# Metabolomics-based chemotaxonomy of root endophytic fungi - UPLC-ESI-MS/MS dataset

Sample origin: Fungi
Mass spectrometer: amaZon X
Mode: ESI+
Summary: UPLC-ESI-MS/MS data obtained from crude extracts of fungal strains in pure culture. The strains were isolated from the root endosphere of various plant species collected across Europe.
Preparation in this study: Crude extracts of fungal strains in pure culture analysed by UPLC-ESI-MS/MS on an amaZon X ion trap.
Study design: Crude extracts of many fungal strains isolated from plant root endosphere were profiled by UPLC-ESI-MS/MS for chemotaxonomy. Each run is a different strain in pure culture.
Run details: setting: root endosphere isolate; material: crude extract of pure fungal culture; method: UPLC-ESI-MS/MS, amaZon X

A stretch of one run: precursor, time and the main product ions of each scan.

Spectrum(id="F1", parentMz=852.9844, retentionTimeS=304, ms2=[(398.099, 29), (398.337, 7), (399.165, 5), (400.103, 3), (457.119, 3), (560.311, 6), (706.397, 100), (706.635, 2), (707.385, 86), (708.375, 25)])

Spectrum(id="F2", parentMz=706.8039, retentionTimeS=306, ms2=[(366.022, 5), (380.129, 12), (398.164, 55), (399.150, 14), (535.834, 6), (560.272, 100), (560.384, 14), (561.345, 39), (562.240, 14), (671.991, 7)])

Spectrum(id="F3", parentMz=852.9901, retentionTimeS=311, ms2=[(398.161, 34), (399.111, 9), (689.205, 6), (704.428, 8), (706.329, 100), (706.951, 6), (707.354, 43), (708.382, 29), (817.335, 7), (835.116, 6)])

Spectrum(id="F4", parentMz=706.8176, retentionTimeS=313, ms2=[(388.839, 17), (398.056, 34), (398.287, 41), (434.960, 18), (477.085, 23), (560.284, 100), (561.426, 53), (562.299, 50), (588.084, 26), (628.365, 23)])

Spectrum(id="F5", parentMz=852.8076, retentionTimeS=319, ms2=[(398.086, 52), (706.341, 94), (706.584, 54), (707.401, 82), (708.388, 100), (785.741, 41), (804.835, 38), (815.366, 39), (818.428, 43), (833.157, 42)])

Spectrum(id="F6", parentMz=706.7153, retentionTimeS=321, ms2=[(471.956, 100), (495.897, 63), (521.116, 52), (548.807, 94), (558.682, 53), (560.201, 90), (561.147, 87), (687.459, 57), (690.241, 51), (690.463, 92)])

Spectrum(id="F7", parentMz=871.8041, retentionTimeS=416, ms2=[(712.312, 24), (730.388, 35), (740.420, 32), (825.450, 73), (826.442, 27), (827.509, 24), (843.496, 100), (844.475, 47), (853.478, 67), (854.502, 23)])

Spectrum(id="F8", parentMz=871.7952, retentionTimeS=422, ms2=[(507.083, 13), (712.382, 19), (713.395, 15), (730.381, 22), (740.335, 24), (825.505, 64), (843.467, 100), (844.521, 41), (853.493, 55), (854.496, 19)])

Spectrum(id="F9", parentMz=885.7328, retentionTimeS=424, ms2=[(726.405, 18), (744.374, 14), (839.539, 50), (840.608, 20), (857.538, 100), (858.498, 47), (859.514, 25), (867.264, 17), (867.495, 20), (868.510, 13)])

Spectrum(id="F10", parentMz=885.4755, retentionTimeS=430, ms2=[(726.426, 19), (744.433, 23), (754.411, 19), (758.420, 20), (839.540, 54), (840.621, 31), (857.477, 100), (858.501, 77), (867.412, 42), (868.478, 39)])

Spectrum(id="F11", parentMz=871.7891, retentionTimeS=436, ms2=[(730.420, 12), (740.354, 17), (825.476, 87), (826.608, 24), (843.487, 100), (844.468, 48), (845.514, 14), (852.491, 12), (853.444, 47), (854.425, 20)])

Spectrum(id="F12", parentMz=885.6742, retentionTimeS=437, ms2=[(726.376, 21), (754.337, 11), (839.469, 51), (840.518, 22), (841.480, 13), (857.537, 100), (858.521, 44), (859.519, 12), (867.490, 60), (868.429, 15)])

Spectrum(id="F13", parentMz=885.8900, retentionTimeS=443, ms2=[(726.378, 19), (744.478, 15), (754.343, 13), (839.562, 63), (840.496, 46), (857.466, 100), (857.590, 22), (858.471, 57), (867.465, 75), (868.525, 34)])

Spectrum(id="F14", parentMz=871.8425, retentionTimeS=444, ms2=[(712.345, 20), (730.432, 27), (740.441, 23), (825.499, 58), (826.444, 35), (843.454, 100), (843.596, 12), (844.506, 45), (853.468, 65), (854.419, 25)])

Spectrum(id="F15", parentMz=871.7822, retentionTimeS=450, ms2=[(645.226, 22), (712.474, 25), (825.296, 30), (825.564, 43), (826.414, 54), (843.455, 100), (844.523, 78), (845.425, 17), (853.586, 73), (854.543, 24)])

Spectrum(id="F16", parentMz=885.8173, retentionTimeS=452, ms2=[(726.401, 24), (727.389, 15), (754.309, 14), (786.211, 15), (838.249, 15), (839.506, 39), (857.568, 100), (858.411, 52), (859.462, 16), (867.444, 71)])

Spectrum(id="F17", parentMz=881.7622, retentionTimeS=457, ms2=[(424.002, 18), (740.421, 20), (768.349, 18), (825.580, 14), (835.491, 31), (836.506, 22), (853.518, 100), (854.492, 45), (863.516, 27), (864.492, 14)])

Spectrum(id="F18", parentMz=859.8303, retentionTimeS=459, ms2=[(506.302, 7), (728.350, 33), (729.411, 12), (746.428, 13), (813.489, 13), (841.451, 100), (841.694, 7), (842.442, 43), (842.600, 6), (843.444, 14)])

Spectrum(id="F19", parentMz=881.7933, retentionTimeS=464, ms2=[(424.057, 67), (471.059, 91), (803.538, 63), (818.273, 56), (834.089, 54), (835.628, 79), (853.689, 82), (855.510, 52), (863.389, 100), (864.335, 94)])

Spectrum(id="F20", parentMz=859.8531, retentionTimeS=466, ms2=[(684.272, 36), (728.241, 26), (733.023, 32), (777.356, 25), (813.377, 31), (831.154, 30), (841.178, 24), (841.472, 100), (842.529, 61), (843.366, 31)])

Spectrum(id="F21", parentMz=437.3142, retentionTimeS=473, ms2=[(136.835, 17), (258.991, 30), (282.834, 18), (286.959, 13), (298.990, 13), (302.923, 100), (303.897, 17), (407.022, 33), (419.022, 25), (421.053, 28)])

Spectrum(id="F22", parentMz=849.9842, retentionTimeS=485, ms2=[(487.105, 8), (505.120, 13), (761.367, 31), (762.400, 16), (779.425, 29), (780.369, 10), (813.496, 34), (814.477, 23), (831.452, 100), (832.431, 48)])

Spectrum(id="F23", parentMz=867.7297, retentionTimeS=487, ms2=[(407.050, 14), (425.077, 15), (761.359, 17), (779.375, 14), (813.489, 24), (814.448, 19), (831.425, 74), (832.451, 42), (849.471, 100), (850.459, 54)])

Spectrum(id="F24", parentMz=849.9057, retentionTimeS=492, ms2=[(398.807, 34), (436.988, 65), (480.053, 26), (792.335, 31), (804.241, 27), (814.399, 29), (815.297, 38), (830.359, 27), (831.375, 27), (832.387, 100)])

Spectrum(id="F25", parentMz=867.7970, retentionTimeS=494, ms2=[(598.428, 69), (600.045, 58), (615.140, 87), (686.086, 60), (747.423, 100), (768.323, 59), (830.474, 65), (839.564, 80), (848.386, 75), (849.381, 97)])

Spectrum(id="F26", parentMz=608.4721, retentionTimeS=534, ms2=[(354.004, 4), (375.953, 5), (433.113, 5), (467.066, 29), (468.107, 10), (481.149, 5), (494.132, 6), (580.241, 100), (581.259, 34), (582.203, 5)])

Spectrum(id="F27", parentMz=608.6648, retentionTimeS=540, ms2=[(278.024, 34), (439.961, 32), (464.178, 26), (478.151, 35), (486.959, 43), (499.308, 27), (561.272, 29), (580.081, 100), (580.404, 91), (581.306, 25)])

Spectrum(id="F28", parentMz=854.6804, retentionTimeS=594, ms2=[(291.062, 39), (335.026, 37), (421.171, 15), (574.200, 22), (711.512, 16), (772.235, 18), (820.587, 15), (837.303, 100), (837.522, 70), (838.445, 86)])

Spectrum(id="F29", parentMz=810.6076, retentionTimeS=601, ms2=[(247.991, 13), (423.115, 14), (511.022, 13), (636.272, 17), (768.366, 29), (775.460, 17), (791.355, 29), (793.080, 18), (793.410, 100), (794.451, 27)])

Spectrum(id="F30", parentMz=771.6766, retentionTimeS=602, ms2=[(330.834, 40), (434.979, 58), (507.118, 72), (523.041, 37), (593.397, 49), (612.159, 36), (685.357, 100), (686.218, 42), (736.210, 50), (754.436, 54)])

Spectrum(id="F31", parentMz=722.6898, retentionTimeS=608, ms2=[(216.959, 29), (312.916, 24), (335.008, 24), (406.954, 37), (552.209, 36), (583.143, 37), (606.334, 35), (701.273, 29), (704.421, 46), (705.403, 100)])

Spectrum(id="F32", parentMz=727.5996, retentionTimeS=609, ms2=[(285.179, 77), (480.202, 62), (536.023, 67), (600.022, 76), (627.178, 59), (672.678, 80), (693.275, 59), (709.398, 100), (709.556, 64), (719.085, 73)])

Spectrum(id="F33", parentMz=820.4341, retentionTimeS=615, ms2=[(301.041, 13), (557.246, 10), (578.147, 11), (628.203, 10), (698.338, 9), (798.295, 13), (801.180, 30), (803.145, 16), (803.450, 100), (804.472, 14)])

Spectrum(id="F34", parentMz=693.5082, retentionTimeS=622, ms2=[(300.244, 45), (304.773, 69), (429.835, 57), (513.037, 40), (577.146, 60), (606.085, 41), (646.523, 50), (674.302, 51), (674.928, 86), (675.362, 100)])

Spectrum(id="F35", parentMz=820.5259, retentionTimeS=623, ms2=[(359.157, 73), (391.147, 76), (625.897, 81), (628.272, 75), (642.522, 62), (663.491, 57), (738.006, 100), (779.303, 68), (801.459, 75), (803.492, 69)])

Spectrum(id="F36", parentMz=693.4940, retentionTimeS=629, ms2=[(351.179, 39), (398.865, 27), (506.503, 30), (646.457, 67), (649.198, 28), (659.459, 42), (662.304, 26), (674.378, 65), (675.393, 100), (677.230, 43)])

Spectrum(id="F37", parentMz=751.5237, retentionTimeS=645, ms2=[(337.145, 35), (421.178, 58), (596.162, 32), (648.178, 30), (654.240, 32), (662.564, 100), (689.183, 45), (707.647, 39), (723.459, 55), (732.023, 37)])

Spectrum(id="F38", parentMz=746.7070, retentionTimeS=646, ms2=[(391.053, 29), (398.984, 28), (427.084, 28), (547.212, 100), (548.015, 25), (629.272, 25), (701.423, 45), (727.085, 24), (729.324, 33), (731.212, 26)])

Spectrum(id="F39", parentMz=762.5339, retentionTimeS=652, ms2=[(333.946, 72), (334.935, 40), (377.970, 39), (378.947, 8), (407.943, 100), (408.956, 21), (743.656, 17), (743.952, 18), (744.306, 58), (745.305, 19)])

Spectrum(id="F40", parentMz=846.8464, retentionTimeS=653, ms2=[(264.130, 53), (531.026, 67), (601.179, 41), (765.367, 45), (766.147, 44), (801.118, 53), (802.493, 50), (827.418, 100), (828.467, 61), (829.409, 41)])

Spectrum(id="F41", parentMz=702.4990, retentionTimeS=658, ms2=[(314.920, 15), (459.129, 9), (503.013, 21), (639.931, 9), (682.600, 27), (683.484, 14), (683.710, 12), (684.541, 13), (685.315, 100), (686.398, 12)])

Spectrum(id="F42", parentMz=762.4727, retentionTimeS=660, ms2=[(331.933, 26), (334.004, 75), (334.951, 59), (336.238, 21), (377.957, 44), (407.957, 100), (408.947, 22), (449.130, 21), (698.272, 19), (744.325, 77)])

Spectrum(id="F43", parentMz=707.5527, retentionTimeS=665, ms2=[(267.897, 21), (552.253, 37), (567.336, 27), (587.288, 100), (588.285, 35), (607.207, 20), (627.305, 27), (651.536, 39), (672.337, 22), (689.251, 28)])

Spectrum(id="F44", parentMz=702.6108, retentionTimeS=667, ms2=[(281.982, 11), (341.116, 12), (654.584, 28), (655.558, 24), (683.617, 57), (684.517, 100), (684.696, 11), (685.355, 28), (685.566, 30), (686.218, 15)])

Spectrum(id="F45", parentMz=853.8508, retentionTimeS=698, ms2=[(447.006, 55), (482.037, 48), (543.443, 94), (599.318, 59), (772.344, 58), (816.405, 49), (821.228, 58), (823.545, 100), (836.209, 86), (837.583, 60)])

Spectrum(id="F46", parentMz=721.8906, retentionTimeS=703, ms2=[(296.940, 60), (313.046, 61), (393.024, 44), (396.914, 43), (397.174, 49), (465.036, 46), (648.347, 49), (675.326, 46), (703.363, 71), (704.477, 100)])

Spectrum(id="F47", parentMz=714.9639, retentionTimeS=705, ms2=[(575.394, 6), (640.329, 32), (641.307, 18), (651.488, 4), (676.023, 4), (695.377, 8), (696.395, 100), (697.074, 12), (697.393, 22), (698.364, 9)])

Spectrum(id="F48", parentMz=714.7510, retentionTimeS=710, ms2=[(264.928, 35), (667.340, 29), (670.184, 34), (679.333, 34), (681.364, 37), (695.386, 55), (696.281, 100), (697.296, 51), (698.364, 54), (698.672, 29)])

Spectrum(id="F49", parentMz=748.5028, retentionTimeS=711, ms2=[(426.897, 60), (467.174, 87), (493.226, 100), (510.148, 56), (628.370, 69), (631.359, 73), (724.835, 82), (729.163, 60), (729.397, 99), (730.445, 83)])

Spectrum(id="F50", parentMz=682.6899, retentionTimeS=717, ms2=[(248.026, 15), (248.206, 10), (282.068, 9), (346.026, 100), (377.122, 20), (420.008, 9), (664.409, 85), (665.446, 20), (666.431, 46), (666.592, 22)])

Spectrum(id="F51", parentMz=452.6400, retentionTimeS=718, ms2=[(172.130, 18), (312.207, 100)])

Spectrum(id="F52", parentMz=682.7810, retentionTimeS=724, ms2=[(191.888, 12), (292.716, 17), (295.023, 14), (308.871, 15), (346.127, 14), (377.205, 15), (377.736, 13), (664.527, 63), (665.647, 22), (666.576, 100)])

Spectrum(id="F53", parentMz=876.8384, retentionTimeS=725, ms2=[(451.103, 43), (579.101, 43), (597.363, 57), (599.517, 71), (621.386, 71), (793.226, 42), (793.411, 63), (794.185, 45), (796.359, 100), (857.512, 42)])

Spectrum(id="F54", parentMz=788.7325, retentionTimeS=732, ms2=[(651.366, 48), (701.342, 50), (701.604, 63), (705.393, 47), (706.417, 68), (714.366, 50), (753.447, 49), (757.580, 47), (769.431, 69), (771.309, 100)])

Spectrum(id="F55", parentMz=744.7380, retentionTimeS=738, ms2=[(257.875, 28), (356.866, 40), (397.205, 32), (463.086, 100), (466.053, 47), (603.408, 58), (662.004, 30), (713.397, 35), (726.391, 69), (727.293, 49)])

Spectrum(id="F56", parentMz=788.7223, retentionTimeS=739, ms2=[(507.059, 100), (531.201, 51), (617.433, 42), (633.494, 58), (701.536, 71), (705.135, 45), (769.642, 47), (771.197, 40), (771.462, 88), (772.519, 62)])

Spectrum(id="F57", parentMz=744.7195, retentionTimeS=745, ms2=[(356.111, 26), (463.075, 100), (572.347, 33), (574.363, 28), (587.072, 32), (589.263, 36), (603.433, 34), (605.375, 29), (664.375, 36), (711.427, 28)])

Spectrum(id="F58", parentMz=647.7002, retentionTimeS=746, ms2=[(312.959, 47), (318.027, 63), (376.022, 43), (491.022, 54), (503.272, 59), (545.254, 62), (551.178, 51), (628.367, 54), (629.226, 100), (630.054, 44)])

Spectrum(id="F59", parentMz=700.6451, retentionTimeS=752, ms2=[(641.279, 6), (664.399, 10), (664.677, 19), (665.564, 12), (681.370, 7), (682.531, 100), (682.784, 6), (683.530, 31), (683.701, 8), (684.488, 9)])

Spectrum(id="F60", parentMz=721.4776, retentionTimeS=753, ms2=[(314.039, 13), (397.142, 21), (398.001, 8), (437.013, 7), (465.142, 7), (466.133, 6), (659.378, 6), (703.419, 5), (719.422, 100), (719.557, 18)])

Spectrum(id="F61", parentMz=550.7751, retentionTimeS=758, ms2=[(282.138, 8), (294.158, 100), (295.125, 20), (300.125, 18), (301.109, 2), (532.393, 8), (533.371, 4)])

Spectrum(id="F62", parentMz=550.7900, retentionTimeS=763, ms2=[(282.142, 6), (283.134, 4), (294.113, 100), (295.120, 17), (296.156, 4), (300.145, 16), (301.061, 4), (532.334, 9), (533.408, 3)])

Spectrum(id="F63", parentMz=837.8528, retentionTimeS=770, ms2=[(504.272, 36), (509.055, 33), (733.456, 35), (764.812, 34), (791.384, 90), (792.518, 37), (819.256, 100), (819.531, 43), (821.023, 49), (821.430, 46)])

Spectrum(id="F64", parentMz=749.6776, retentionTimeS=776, ms2=[(283.219, 9), (426.991, 10), (513.084, 8), (545.272, 8), (569.116, 10), (607.475, 8), (622.389, 10), (709.221, 100), (709.403, 16), (732.898, 8)])

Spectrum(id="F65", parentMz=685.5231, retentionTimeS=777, ms2=[(265.008, 11), (282.153, 12), (412.838, 11), (457.174, 19), (638.594, 43), (639.472, 22), (666.612, 100), (667.533, 46), (668.502, 60), (669.525, 15)])

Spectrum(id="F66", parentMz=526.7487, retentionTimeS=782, ms2=[(270.168, 100), (271.109, 15), (282.089, 7), (282.288, 2), (300.108, 16), (301.031, 3), (508.341, 7), (509.416, 2)])

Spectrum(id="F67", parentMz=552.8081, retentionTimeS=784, ms2=[(282.185, 9), (296.167, 100), (297.157, 18), (298.111, 3), (300.128, 18), (301.080, 3), (534.396, 7), (535.428, 3)])

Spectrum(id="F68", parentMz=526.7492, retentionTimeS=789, ms2=[(270.155, 100), (271.132, 13), (272.045, 2), (282.143, 6), (283.200, 3), (300.161, 18), (301.188, 2), (508.370, 3)])

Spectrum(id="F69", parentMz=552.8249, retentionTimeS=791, ms2=[(251.996, 2), (270.053, 2), (282.095, 5), (283.084, 3), (296.141, 100), (297.171, 19), (300.094, 16), (300.984, 3), (534.450, 6)])

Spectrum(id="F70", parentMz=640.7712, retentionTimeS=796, ms2=[(283.150, 100), (284.081, 26), (427.178, 12), (487.157, 18), (488.054, 17), (526.522, 15), (599.209, 12), (607.365, 13), (622.326, 12), (622.561, 27)])

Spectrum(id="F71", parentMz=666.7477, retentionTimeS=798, ms2=[(300.022, 53), (309.116, 100), (317.147, 39), (410.053, 38), (472.053, 36), (491.148, 40), (583.038, 46), (609.241, 43), (622.054, 47), (631.256, 48)])

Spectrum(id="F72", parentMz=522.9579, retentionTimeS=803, ms2=[(234.897, 7), (268.112, 16), (270.148, 51), (271.159, 8), (296.209, 8), (298.194, 100), (299.096, 7), (439.366, 4), (506.554, 3), (507.283, 4)])

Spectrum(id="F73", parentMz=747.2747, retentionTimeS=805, ms2=[(451.118, 14), (463.041, 55), (464.041, 100), (465.083, 59), (473.062, 13), (687.463, 13), (727.370, 23), (728.519, 32), (729.431, 14), (745.433, 13)])

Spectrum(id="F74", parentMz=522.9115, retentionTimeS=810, ms2=[(270.259, 51), (270.742, 30), (271.121, 32), (271.342, 17), (298.237, 100), (299.021, 18), (312.053, 23), (370.990, 14), (452.303, 17), (477.119, 24)])

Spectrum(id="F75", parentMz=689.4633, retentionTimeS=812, ms2=[(375.022, 41), (405.969, 35), (515.053, 40), (559.413, 42), (563.158, 42), (607.134, 38), (669.568, 35), (671.124, 42), (672.524, 61), (687.482, 100)])

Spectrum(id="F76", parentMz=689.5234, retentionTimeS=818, ms2=[(391.044, 34), (404.009, 33), (405.021, 41), (549.305, 39), (550.463, 64), (564.305, 38), (607.242, 100), (658.280, 45), (673.366, 46), (687.442, 49)])

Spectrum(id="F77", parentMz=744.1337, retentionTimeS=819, ms2=[(354.990, 13), (409.991, 3), (431.026, 3), (463.104, 100), (464.106, 40), (465.145, 6), (603.333, 4), (663.357, 19), (664.354, 12), (724.397, 3)])

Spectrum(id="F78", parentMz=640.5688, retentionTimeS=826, ms2=[(265.240, 34), (283.141, 100), (311.099, 63), (312.071, 37), (322.717, 51), (384.095, 44), (446.276, 62), (515.138, 42), (622.466, 53), (623.279, 38)])

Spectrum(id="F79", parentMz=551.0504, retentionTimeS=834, ms2=[(251.021, 7), (284.757, 10), (297.874, 10), (298.161, 100), (299.204, 13), (300.236, 16), (344.147, 7), (411.141, 9), (504.342, 8), (507.075, 9)])

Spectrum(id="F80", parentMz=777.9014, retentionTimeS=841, ms2=[(499.053, 48), (521.116, 33), (522.992, 44), (630.254, 63), (711.397, 40), (713.428, 46), (733.560, 69), (741.803, 38), (758.566, 100), (761.502, 36)])

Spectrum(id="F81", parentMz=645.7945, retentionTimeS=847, ms2=[(180.872, 79), (365.086, 55), (374.929, 52), (458.961, 66), (470.084, 95), (503.097, 53), (519.178, 60), (534.493, 100), (587.332, 92), (628.659, 70)])

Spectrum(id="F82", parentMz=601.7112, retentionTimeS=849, ms2=[(312.178, 33), (333.053, 55), (336.959, 34), (458.272, 47), (515.209, 54), (519.211, 33), (565.272, 54), (569.303, 48), (582.418, 100), (583.344, 55)])

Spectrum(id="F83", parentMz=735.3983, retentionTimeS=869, ms2=[(404.990, 38), (502.205, 42), (503.241, 61), (519.001, 37), (520.120, 42), (608.402, 45), (654.334, 100), (655.480, 52), (688.357, 26), (733.515, 43)])

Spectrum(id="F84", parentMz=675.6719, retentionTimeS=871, ms2=[(359.084, 44), (365.959, 37), (389.967, 57), (420.051, 100), (502.151, 52), (508.147, 61), (555.366, 70), (617.423, 53), (631.190, 40), (657.339, 41)])

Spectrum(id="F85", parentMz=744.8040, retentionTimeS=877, ms2=[(607.297, 12), (608.305, 5), (609.208, 4), (663.389, 100), (664.378, 44), (665.356, 10)])

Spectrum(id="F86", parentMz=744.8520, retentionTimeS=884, ms2=[(607.298, 12), (608.276, 5), (609.313, 3), (663.363, 100), (664.351, 37), (664.797, 2), (665.350, 12)])

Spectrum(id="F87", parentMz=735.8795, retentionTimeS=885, ms2=[(376.960, 7), (534.126, 12), (553.772, 6), (569.116, 7), (651.210, 7), (653.278, 23), (653.770, 14), (654.327, 100), (655.372, 31), (733.507, 18)])

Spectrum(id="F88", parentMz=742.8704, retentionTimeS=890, ms2=[(607.280, 14), (608.378, 8), (663.412, 100), (664.324, 34), (665.336, 3)])

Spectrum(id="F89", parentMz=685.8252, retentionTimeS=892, ms2=[(356.148, 71), (363.273, 61), (384.147, 66), (393.087, 100), (407.084, 61), (428.203, 52), (431.090, 58), (508.147, 71), (559.240, 82), (650.397, 63)])

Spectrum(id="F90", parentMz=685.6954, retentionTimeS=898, ms2=[(271.241, 60), (305.053, 52), (318.147, 85), (420.084, 56), (429.225, 57), (499.240, 54), (569.212, 51), (605.244, 100), (649.272, 80), (669.554, 69)])

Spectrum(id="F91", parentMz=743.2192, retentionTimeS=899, ms2=[(463.142, 2), (607.254, 16), (608.219, 7), (662.724, 2), (663.362, 100), (664.382, 39), (665.397, 7)])

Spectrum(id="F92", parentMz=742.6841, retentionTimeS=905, ms2=[(514.116, 2), (551.164, 6), (607.263, 15), (608.344, 6), (609.119, 3), (663.396, 100), (664.314, 25), (664.665, 3), (665.314, 5)])

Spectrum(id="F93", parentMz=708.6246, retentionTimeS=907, ms2=[(523.216, 4), (551.337, 3), (552.161, 4), (607.334, 28), (608.275, 14), (609.262, 9), (663.369, 100), (663.700, 3), (664.339, 42), (665.456, 12)])

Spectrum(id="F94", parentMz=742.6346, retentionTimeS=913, ms2=[(350.147, 3), (552.209, 4), (607.274, 15), (608.360, 9), (662.954, 3), (663.350, 100), (664.341, 37), (665.171, 3), (665.360, 3), (675.651, 6)])

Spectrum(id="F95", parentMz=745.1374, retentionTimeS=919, ms2=[(556.209, 13), (607.320, 15), (639.461, 17), (663.270, 20), (664.272, 100), (664.505, 15), (665.450, 26), (666.211, 13), (727.330, 12), (743.449, 41)])

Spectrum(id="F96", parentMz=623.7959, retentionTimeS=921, ms2=[(232.022, 44), (276.897, 48), (330.991, 33), (381.152, 92), (418.951, 52), (511.116, 62), (520.273, 33), (529.178, 100), (567.272, 52), (607.459, 37)])

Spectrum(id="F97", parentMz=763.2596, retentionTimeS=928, ms2=[(413.115, 35), (529.259, 31), (530.213, 42), (547.016, 24), (547.348, 17), (548.276, 37), (664.250, 10), (681.348, 44), (682.326, 100), (683.410, 11)])

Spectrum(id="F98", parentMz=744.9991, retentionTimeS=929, ms2=[(462.991, 7), (489.206, 18), (603.425, 16), (626.991, 8), (661.266, 11), (663.271, 29), (664.346, 100), (664.561, 16), (665.365, 21), (666.403, 9)])

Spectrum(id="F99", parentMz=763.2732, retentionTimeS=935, ms2=[(316.022, 80), (374.991, 92), (413.106, 93), (506.990, 91), (530.116, 80), (530.402, 100), (586.366, 86), (681.354, 86), (682.400, 97), (743.366, 80)])

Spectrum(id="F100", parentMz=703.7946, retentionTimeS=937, ms2=[(283.084, 36), (351.022, 40), (375.107, 38), (423.084, 55), (490.334, 40), (503.120, 57), (569.397, 100), (631.272, 43), (657.555, 48), (685.429, 36)])
